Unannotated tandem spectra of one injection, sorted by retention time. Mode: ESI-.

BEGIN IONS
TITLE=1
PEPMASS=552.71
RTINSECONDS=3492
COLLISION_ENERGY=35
552.83 18
544.54 15
536.09 12
535.02 51
532.25 8
525.30 14
516.34 69
514.29 45
508.07 20
507.19 36
506.03 39
505.35 27
489.75 10
478.67 19
464.90 17
457.55 10
456.14 100
443.23 16
415.93 10
221.90 66
219.96 11
178.12 9
END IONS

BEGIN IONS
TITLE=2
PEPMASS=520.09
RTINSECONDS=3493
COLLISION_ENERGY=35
502.22 6
501.56 100
500.25 13
489.24 20
485.99 57
484.27 60
482.16 50
474.06 67
473.15 22
457.12 43
456.52 18
424.52 6
404.23 6
363.30 8
217.19 11
END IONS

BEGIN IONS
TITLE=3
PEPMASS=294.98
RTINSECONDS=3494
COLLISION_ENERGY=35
279.23 3
277.19 3
257.93 1
250.97 4
231.04 100
95.54 1
END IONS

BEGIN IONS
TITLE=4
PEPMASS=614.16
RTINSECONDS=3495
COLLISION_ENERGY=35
613.77 26
597.25 22
596.18 14
595.22 100
585.97 59
578.50 38
577.54 30
571.02 44
568.11 53
567.09 95
565.68 59
558.74 20
532.13 57
526.14 25
521.34 29
517.58 45
459.04 37
426.05 17
410.19 20
345.79 29
293.23 19
END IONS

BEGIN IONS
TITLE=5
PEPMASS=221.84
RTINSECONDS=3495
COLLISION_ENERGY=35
221.89 6
205.16 15
203.74 100
200.98 1
193.07 3
178.03 11
177.19 2
165.16 1
149.04 4
END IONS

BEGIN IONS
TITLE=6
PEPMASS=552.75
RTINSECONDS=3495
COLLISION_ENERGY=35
552.58 15
535.04 7
534.14 42
527.88 5
523.78 5
519.27 5
516.31 10
514.20 22
507.51 10
506.29 29
490.83 18
475.94 7
462.60 24
457.15 9
456.24 42
455.16 5
452.15 7
398.22 10
307.37 8
222.97 19
221.96 100
219.76 7
END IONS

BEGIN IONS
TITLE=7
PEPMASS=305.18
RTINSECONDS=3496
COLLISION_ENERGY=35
287.25 100
285.13 2
282.84 2
271.35 4
269.08 9
260.84 2
259.09 3
245.30 2
243.12 23
233.33 2
227.22 7
209.09 6
193.27 1
175.03 4
106.30 1
END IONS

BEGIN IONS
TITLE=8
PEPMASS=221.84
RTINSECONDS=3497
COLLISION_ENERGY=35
221.94 5
206.40 2
204.97 16
203.85 100
201.14 1
192.93 5
177.88 11
177.03 5
158.81 2
109.81 3
109.19 2
END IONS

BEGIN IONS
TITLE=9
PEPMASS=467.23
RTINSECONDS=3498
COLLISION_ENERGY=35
458.10 8
457.19 32
452.84 15
451.67 9
450.05 25
449.14 46
448.43 15
431.06 29
423.68 11
421.33 100
420.44 54
408.87 25
404.16 12
402.85 9
399.05 27
379.08 9
377.04 10
371.27 24
353.37 10
234.87 13
221.96 15
220.98 16
END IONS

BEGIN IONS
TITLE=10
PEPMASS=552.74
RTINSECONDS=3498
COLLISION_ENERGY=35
552.96 32
535.00 55
516.26 87
514.42 15
511.95 14
509.88 11
508.23 21
506.11 28
493.28 10
490.45 20
488.23 22
483.82 9
467.96 21
457.48 29
456.45 87
455.72 44
454.46 8
438.78 22
259.97 7
222.85 14
222.01 100
203.02 8
END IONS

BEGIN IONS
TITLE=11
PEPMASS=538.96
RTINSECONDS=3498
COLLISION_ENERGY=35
523.14 3
522.05 5
520.96 12
515.29 9
503.39 3
501.00 2
500.08 2
495.16 3
494.28 2
492.98 14
492.04 6
465.09 1
454.56 5
449.32 4
446.03 3
431.10 100
414.76 3
335.39 2
317.58 2
281.23 6
270.30 3
231.08 3
END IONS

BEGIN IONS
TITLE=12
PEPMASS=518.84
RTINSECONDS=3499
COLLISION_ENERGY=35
501.98 4
498.12 12
489.97 6
483.29 45
482.14 100
475.66 4
475.04 13
473.29 15
472.52 8
471.73 5
457.91 3
456.41 10
454.53 5
445.12 5
444.10 5
431.30 4
430.08 2
429.25 10
422.61 5
392.13 8
388.78 11
348.43 3
END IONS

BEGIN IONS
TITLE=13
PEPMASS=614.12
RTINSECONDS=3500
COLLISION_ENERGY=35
609.23 20
598.20 24
596.88 53
593.57 22
586.75 36
583.86 19
581.29 34
578.46 65
568.83 18
567.87 100
560.44 26
546.06 42
545.24 17
541.92 16
528.19 12
518.74 41
469.51 24
458.24 9
454.34 31
345.21 11
329.28 18
311.31 46
END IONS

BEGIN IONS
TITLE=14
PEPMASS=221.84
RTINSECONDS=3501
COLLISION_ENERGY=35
221.90 5
205.09 10
203.91 100
185.94 4
177.95 6
176.83 1
176.14 4
156.01 2
149.23 2
85.00 2
84.02 6
END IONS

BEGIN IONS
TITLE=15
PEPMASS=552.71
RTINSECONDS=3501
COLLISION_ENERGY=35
535.32 68
534.31 14
532.60 5
516.29 11
514.15 36
508.35 6
507.31 37
506.43 40
504.20 16
492.21 7
478.46 12
462.75 8
457.23 27
456.21 100
454.04 17
444.99 5
404.16 6
355.04 8
223.15 28
221.92 76
204.84 7
167.11 15
END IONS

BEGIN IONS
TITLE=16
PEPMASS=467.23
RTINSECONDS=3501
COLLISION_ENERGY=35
458.47 8
450.63 29
449.17 100
448.22 41
445.38 37
431.39 13
429.28 10
426.47 9
423.21 18
421.16 95
419.12 9
409.03 19
406.97 8
405.10 10
403.11 16
401.57 14
399.01 21
394.88 15
367.40 11
359.26 21
321.08 17
219.79 8
END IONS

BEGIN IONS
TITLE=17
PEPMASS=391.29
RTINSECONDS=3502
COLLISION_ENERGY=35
373.15 21
371.06 2
364.09 2
356.14 17
348.43 5
347.08 3
346.03 3
345.20 100
341.16 5
327.34 14
322.79 2
311.41 2
306.82 2
299.55 1
276.31 3
263.14 2
260.92 2
209.30 2
201.23 3
196.08 2
164.00 1
160.80 2
END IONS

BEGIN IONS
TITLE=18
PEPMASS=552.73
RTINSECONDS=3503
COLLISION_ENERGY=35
552.58 12
544.38 7
535.43 41
534.49 48
530.96 11
517.12 12
516.39 25
514.55 21
508.81 12
507.50 5
506.71 23
506.00 20
490.85 40
488.36 16
457.36 8
456.39 92
437.81 5
434.04 13
270.22 6
222.85 15
221.92 100
203.75 65
END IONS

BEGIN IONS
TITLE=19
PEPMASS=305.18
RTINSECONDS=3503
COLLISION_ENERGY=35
288.05 3
287.18 100
285.55 4
271.19 2
269.07 7
260.98 5
259.17 2
251.35 3
243.27 24
227.26 11
209.00 7
174.98 9
END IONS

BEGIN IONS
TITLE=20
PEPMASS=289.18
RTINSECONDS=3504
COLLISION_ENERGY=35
273.12 2
271.26 100
255.05 1
245.08 2
244.09 2
227.30 1
END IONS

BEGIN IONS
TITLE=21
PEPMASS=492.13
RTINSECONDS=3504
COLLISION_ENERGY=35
491.84 2
475.24 1
473.95 5
473.16 2
471.25 3
469.57 1
456.32 100
455.32 26
454.24 46
453.36 4
446.53 15
445.50 37
434.12 2
428.15 1
415.17 1
406.96 13
376.26 2
357.99 1
345.20 2
200.90 1
160.91 2
END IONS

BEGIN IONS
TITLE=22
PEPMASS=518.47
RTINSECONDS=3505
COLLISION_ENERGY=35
509.37 6
500.22 25
495.92 15
487.20 11
483.21 12
482.31 100
480.27 17
475.53 7
474.71 15
474.03 11
472.28 37
461.27 15
456.62 7
450.33 22
446.57 10
428.13 8
422.98 6
421.89 7
409.21 7
392.15 21
355.18 9
222.98 8
END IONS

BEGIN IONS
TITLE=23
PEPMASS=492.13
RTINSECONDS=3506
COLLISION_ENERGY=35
492.11 4
474.74 2
474.00 10
469.05 2
461.45 6
456.28 100
455.27 31
454.26 46
448.04 2
446.32 12
445.43 46
423.93 3
421.08 2
420.15 3
417.43 3
413.85 2
407.12 11
399.28 4
396.14 2
385.15 2
369.38 2
178.93 2
END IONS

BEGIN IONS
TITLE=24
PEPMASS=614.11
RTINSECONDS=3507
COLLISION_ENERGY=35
613.85 43
597.16 63
596.41 77
595.40 100
592.94 43
585.73 19
583.49 63
578.89 12
576.61 6
575.30 28
572.78 19
568.01 30
550.14 23
546.25 43
545.25 79
542.40 9
530.11 20
523.78 31
505.89 31
326.11 3
END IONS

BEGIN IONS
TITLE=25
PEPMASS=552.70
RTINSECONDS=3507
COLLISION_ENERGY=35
537.46 11
534.10 8
523.39 19
516.28 79
514.98 15
514.11 20
507.58 17
506.90 8
494.20 30
492.21 18
490.16 18
457.40 31
456.32 100
454.48 8
401.09 10
323.14 7
293.36 12
240.75 13
221.95 83
221.11 13
203.66 19
182.76 18
END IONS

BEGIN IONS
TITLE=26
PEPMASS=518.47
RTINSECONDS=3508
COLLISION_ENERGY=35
516.18 16
504.01 23
500.61 65
499.86 29
483.67 24
482.21 100
480.20 11
475.47 11
472.00 25
455.26 27
450.73 19
446.34 27
445.24 14
443.95 17
433.10 17
427.27 12
404.12 16
391.93 16
332.04 14
242.84 10
182.04 17
177.67 16
END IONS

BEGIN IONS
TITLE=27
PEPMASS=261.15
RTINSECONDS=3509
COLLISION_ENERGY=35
245.24 2
243.15 100
214.98 1
END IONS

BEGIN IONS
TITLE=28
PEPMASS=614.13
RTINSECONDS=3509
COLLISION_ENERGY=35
597.08 26
596.11 51
595.50 100
578.01 28
572.86 15
571.79 64
569.62 28
569.02 35
568.30 41
553.15 16
551.63 35
546.37 14
528.31 5
526.99 32
523.96 20
517.42 32
500.17 27
423.03 11
364.95 26
345.34 10
337.89 8
229.91 10
END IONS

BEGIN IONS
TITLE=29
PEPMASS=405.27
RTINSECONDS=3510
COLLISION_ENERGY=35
387.30 27
375.75 2
370.08 7
369.20 6
360.98 5
359.22 100
355.46 3
343.22 2
341.30 27
337.43 4
320.73 2
309.22 2
306.96 1
292.17 5
287.33 2
283.09 1
253.23 3
179.19 1
END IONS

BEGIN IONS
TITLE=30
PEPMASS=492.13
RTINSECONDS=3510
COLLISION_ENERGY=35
483.17 8
474.99 1
474.26 12
464.30 2
456.32 100
455.24 35
454.18 54
450.92 1
447.03 2
446.40 9
445.53 47
436.31 2
420.14 2
413.09 3
407.01 5
403.33 1
293.28 1
228.98 2
169.27 3
END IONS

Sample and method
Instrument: LTQ-FT (Thermo Fisher Scientific)
Sample: blank injection
Title: LC-MS analysis of parsley
Accession: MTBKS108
